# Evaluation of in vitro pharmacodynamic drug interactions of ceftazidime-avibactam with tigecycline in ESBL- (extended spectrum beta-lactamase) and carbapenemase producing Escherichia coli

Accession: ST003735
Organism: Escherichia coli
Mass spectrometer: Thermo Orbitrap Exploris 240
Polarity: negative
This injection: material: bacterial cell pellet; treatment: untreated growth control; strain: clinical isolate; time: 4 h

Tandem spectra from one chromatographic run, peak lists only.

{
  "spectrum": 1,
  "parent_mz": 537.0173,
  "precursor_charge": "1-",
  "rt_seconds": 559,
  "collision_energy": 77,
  "Mz": [59.014, 79.979, 90.002, 127.002, 141.017, 437.194, 481.417],
  "relInt": [57, 7, 9, 92, 100, 8, 9]
}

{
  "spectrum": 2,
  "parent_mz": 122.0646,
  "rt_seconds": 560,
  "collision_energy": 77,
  "Mz": [76.032, 122.065],
  "relInt": [100, 22]
}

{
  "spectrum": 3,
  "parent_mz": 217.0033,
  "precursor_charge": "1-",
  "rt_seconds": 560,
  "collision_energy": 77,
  "Mz": [59.014, 95.922, 121.877, 174.993, 217.004],
  "relInt": [100, 4, 4, 22, 11]
}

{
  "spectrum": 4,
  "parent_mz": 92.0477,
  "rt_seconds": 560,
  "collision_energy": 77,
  "Mz": [41.756, 51.683, 85.143, 86.492, 86.632, 92.048],
  "relInt": [4, 5, 5, 5, 4, 100]
}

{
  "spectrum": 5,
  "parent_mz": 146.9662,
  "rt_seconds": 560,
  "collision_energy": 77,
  "Mz": [45.994, 61.989, 76.507],
  "relInt": [5, 100, 2]
}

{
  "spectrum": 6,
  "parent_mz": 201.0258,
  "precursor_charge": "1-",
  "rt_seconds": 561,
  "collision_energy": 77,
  "Mz": [51.840, 59.014, 68.293, 115.600, 119.017, 157.037, 183.661],
  "relInt": [4, 100, 3, 4, 14, 4, 3]
}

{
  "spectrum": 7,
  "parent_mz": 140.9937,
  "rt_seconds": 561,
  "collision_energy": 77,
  "Mz": [59.014],
  "relInt": [100]
}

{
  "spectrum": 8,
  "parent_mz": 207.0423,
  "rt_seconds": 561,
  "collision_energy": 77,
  "Mz": [61.988, 76.032, 101.981, 122.065],
  "relInt": [100, 4, 3, 10]
}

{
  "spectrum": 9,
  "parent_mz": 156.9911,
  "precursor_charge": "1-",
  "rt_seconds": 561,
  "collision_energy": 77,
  "Mz": [59.014, 112.922],
  "relInt": [100, 7]
}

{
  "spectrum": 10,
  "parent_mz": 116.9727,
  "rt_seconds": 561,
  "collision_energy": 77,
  "Mz": [45.878, 59.014, 73.263, 99.926],
  "relInt": [48, 100, 45, 92]
}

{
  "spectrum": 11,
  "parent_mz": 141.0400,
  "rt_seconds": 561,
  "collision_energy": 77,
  "Mz": [59.014],
  "relInt": [100]
}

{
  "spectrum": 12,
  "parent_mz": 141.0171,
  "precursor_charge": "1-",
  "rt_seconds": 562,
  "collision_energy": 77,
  "Mz": [59.014],
  "relInt": [100]
}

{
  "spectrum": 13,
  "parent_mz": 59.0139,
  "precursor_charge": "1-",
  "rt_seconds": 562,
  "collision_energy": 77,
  "Mz": [48.459, 59.014],
  "relInt": [24, 100]
}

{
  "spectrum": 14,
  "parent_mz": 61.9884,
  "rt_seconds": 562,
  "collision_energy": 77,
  "Mz": [45.994, 61.988],
  "relInt": [7, 100]
}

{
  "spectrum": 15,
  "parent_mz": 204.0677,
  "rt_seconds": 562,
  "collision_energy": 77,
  "Mz": [71.051, 76.032, 99.057, 122.065],
  "relInt": [2, 68, 2, 100]
}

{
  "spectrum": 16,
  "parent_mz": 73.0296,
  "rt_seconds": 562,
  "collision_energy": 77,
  "Mz": [43.235, 73.030],
  "relInt": [6, 100]
}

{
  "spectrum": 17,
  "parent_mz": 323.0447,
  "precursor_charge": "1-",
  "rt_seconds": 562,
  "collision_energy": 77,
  "Mz": [76.970, 80.036, 160.807, 280.998, 299.009, 323.044],
  "relInt": [19, 7, 7, 100, 68, 10]
}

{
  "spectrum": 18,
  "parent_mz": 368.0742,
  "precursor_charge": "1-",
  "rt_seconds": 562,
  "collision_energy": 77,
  "Mz": [50.174, 58.370, 60.204, 122.064, 140.138, 196.437, 226.501, 315.759],
  "relInt": [16, 16, 15, 100, 17, 19, 16, 17]
}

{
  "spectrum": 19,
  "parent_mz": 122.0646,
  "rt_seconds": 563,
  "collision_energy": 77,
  "Mz": [61.988, 76.032, 122.065],
  "relInt": [2, 100, 26]
}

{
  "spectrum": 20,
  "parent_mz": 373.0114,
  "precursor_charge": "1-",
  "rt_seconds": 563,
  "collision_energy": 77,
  "Mz": [59.014, 127.002, 141.017, 167.846, 170.134, 274.874],
  "relInt": [100, 60, 56, 10, 10, 9]
}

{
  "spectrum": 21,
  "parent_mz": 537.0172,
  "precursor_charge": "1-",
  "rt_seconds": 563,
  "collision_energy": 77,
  "Mz": [59.014, 85.972, 127.001, 141.017, 196.813, 434.963],
  "relInt": [72, 15, 40, 100, 20, 16]
}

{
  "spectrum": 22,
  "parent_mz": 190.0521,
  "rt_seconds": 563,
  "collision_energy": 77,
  "Mz": [69.975, 76.032, 99.779, 122.065],
  "relInt": [19, 83, 20, 100]
}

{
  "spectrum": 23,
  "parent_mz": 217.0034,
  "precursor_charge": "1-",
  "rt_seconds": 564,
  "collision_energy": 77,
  "Mz": [59.014, 73.385, 84.254, 174.993],
  "relInt": [100, 4, 5, 34]
}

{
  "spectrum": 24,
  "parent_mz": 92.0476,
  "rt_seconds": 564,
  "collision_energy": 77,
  "Mz": [42.421, 65.015, 92.048],
  "relInt": [5, 7, 100]
}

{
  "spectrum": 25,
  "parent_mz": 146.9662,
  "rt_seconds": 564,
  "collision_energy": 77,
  "Mz": [45.994, 61.989],
  "relInt": [4, 100]
}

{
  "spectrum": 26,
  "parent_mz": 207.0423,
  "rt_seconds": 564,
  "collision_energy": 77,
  "Mz": [61.988, 76.032, 122.065, 195.071],
  "relInt": [100, 8, 9, 2]
}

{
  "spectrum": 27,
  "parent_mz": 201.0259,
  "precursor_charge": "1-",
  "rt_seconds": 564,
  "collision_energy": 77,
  "Mz": [55.326, 59.014, 66.810, 76.181, 119.018, 157.036],
  "relInt": [3, 100, 3, 3, 5, 4]
}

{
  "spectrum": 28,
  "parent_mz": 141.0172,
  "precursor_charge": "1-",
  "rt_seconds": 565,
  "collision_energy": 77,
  "Mz": [59.014],
  "relInt": [100]
}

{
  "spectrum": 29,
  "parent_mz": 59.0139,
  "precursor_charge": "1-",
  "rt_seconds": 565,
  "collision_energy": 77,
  "Mz": [44.037, 59.014],
  "relInt": [36, 100]
}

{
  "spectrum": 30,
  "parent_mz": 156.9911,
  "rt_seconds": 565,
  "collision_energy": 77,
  "Mz": [59.014, 112.923],
  "relInt": [100, 7]
}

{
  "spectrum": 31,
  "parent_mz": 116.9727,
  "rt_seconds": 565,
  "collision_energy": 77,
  "Mz": [59.014, 64.911, 84.070, 99.927],
  "relInt": [50, 42, 37, 100]
}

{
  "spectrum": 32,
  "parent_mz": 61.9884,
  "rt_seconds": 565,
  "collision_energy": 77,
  "Mz": [45.994, 61.988],
  "relInt": [8, 100]
}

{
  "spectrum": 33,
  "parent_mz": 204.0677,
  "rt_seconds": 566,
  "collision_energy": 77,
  "Mz": [53.249, 58.225, 76.032, 122.065, 140.132, 184.396],
  "relInt": [5, 5, 77, 100, 5, 5]
}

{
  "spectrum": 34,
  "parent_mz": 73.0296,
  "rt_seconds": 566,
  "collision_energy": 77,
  "Mz": [43.391, 73.030],
  "relInt": [6, 100]
}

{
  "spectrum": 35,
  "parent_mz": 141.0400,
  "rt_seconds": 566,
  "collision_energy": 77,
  "Mz": [59.014],
  "relInt": [100]
}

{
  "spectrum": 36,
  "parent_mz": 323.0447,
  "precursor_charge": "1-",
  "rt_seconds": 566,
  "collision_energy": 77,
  "Mz": [238.952, 280.998, 299.007, 310.708],
  "relInt": [10, 100, 61, 11]
}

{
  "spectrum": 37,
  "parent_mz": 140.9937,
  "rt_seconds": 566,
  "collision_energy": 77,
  "Mz": [59.014],
  "relInt": [100]
}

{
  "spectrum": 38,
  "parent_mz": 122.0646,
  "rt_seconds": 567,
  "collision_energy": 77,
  "Mz": [61.989, 76.032, 86.100, 122.065],
  "relInt": [6, 100, 2, 23]
}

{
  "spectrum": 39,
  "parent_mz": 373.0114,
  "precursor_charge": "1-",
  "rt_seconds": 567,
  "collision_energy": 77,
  "Mz": [59.014, 66.933, 127.002, 141.017, 154.949],
  "relInt": [100, 17, 64, 38, 16]
}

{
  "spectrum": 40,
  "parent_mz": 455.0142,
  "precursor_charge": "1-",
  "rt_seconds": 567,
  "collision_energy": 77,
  "Mz": [59.014, 62.021, 127.002, 141.017],
  "relInt": [100, 31, 54, 89]
}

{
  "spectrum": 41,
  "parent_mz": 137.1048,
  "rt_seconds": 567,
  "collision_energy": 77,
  "Mz": [43.917, 50.985, 52.955, 94.981, 137.105],
  "relInt": [10, 9, 9, 13, 100]
}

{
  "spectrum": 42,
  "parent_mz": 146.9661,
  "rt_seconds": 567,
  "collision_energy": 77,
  "Mz": [45.993, 61.988],
  "relInt": [4, 100]
}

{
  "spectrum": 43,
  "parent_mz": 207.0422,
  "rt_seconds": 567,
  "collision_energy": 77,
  "Mz": [61.988, 76.032, 80.995, 122.064],
  "relInt": [100, 7, 3, 13]
}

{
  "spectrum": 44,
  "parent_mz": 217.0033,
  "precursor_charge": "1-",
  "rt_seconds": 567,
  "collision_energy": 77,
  "Mz": [58.036, 59.014, 174.993, 217.005],
  "relInt": [3, 100, 31, 9]
}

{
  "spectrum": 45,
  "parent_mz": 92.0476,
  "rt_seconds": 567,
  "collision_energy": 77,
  "Mz": [65.015, 78.853, 92.048],
  "relInt": [9, 5, 100]
}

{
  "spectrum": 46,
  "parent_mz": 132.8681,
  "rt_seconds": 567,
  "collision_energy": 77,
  "Mz": [40.911, 56.315, 88.426, 115.408, 128.712, 132.868],
  "relInt": [8, 8, 6, 7, 8, 100]
}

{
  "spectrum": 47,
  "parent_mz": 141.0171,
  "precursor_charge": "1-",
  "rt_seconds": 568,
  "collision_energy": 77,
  "Mz": [59.014],
  "relInt": [100]
}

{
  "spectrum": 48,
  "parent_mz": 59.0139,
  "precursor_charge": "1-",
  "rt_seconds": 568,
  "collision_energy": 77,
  "Mz": [52.441, 59.014],
  "relInt": [31, 100]
}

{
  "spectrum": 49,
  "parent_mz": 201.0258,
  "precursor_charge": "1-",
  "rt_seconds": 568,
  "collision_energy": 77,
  "Mz": [48.900, 59.014, 157.036, 201.026],
  "relInt": [3, 100, 7, 7]
}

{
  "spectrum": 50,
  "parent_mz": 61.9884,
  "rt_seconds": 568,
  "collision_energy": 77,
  "Mz": [45.994, 61.988],
  "relInt": [7, 100]
}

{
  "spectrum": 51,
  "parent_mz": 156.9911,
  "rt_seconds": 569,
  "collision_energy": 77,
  "Mz": [59.014, 112.923, 120.066, 127.132],
  "relInt": [100, 7, 4, 4]
}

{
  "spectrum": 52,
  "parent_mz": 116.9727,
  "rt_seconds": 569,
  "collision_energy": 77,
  "Mz": [50.061, 59.014, 99.927],
  "relInt": [43, 51, 100]
}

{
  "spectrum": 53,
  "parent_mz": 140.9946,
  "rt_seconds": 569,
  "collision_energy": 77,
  "Mz": [59.014],
  "relInt": [100]
}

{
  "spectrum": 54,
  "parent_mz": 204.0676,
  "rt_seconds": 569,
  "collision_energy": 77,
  "Mz": [76.032, 112.024, 114.922, 122.065],
  "relInt": [79, 9, 10, 100]
}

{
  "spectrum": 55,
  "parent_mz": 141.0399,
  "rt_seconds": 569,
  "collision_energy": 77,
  "Mz": [59.014],
  "relInt": [100]
}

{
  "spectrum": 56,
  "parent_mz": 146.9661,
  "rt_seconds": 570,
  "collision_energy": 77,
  "Mz": [45.994, 61.988],
  "relInt": [4, 100]
}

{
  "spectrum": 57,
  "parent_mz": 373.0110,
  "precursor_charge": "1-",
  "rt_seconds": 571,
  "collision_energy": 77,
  "Mz": [59.014, 59.024, 127.002, 141.017, 164.974, 237.174],
  "relInt": [100, 32, 62, 58, 32, 34]
}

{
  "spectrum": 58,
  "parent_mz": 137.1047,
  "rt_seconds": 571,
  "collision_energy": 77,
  "Mz": [49.041, 94.981, 137.105],
  "relInt": [9, 15, 100]
}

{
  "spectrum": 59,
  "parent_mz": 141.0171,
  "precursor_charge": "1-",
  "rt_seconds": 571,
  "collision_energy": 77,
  "Mz": [59.014],
  "relInt": [100]
}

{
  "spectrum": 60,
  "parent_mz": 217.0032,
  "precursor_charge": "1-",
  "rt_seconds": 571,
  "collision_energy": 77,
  "Mz": [59.014, 174.993, 214.078, 217.004],
  "relInt": [100, 28, 4, 5]
}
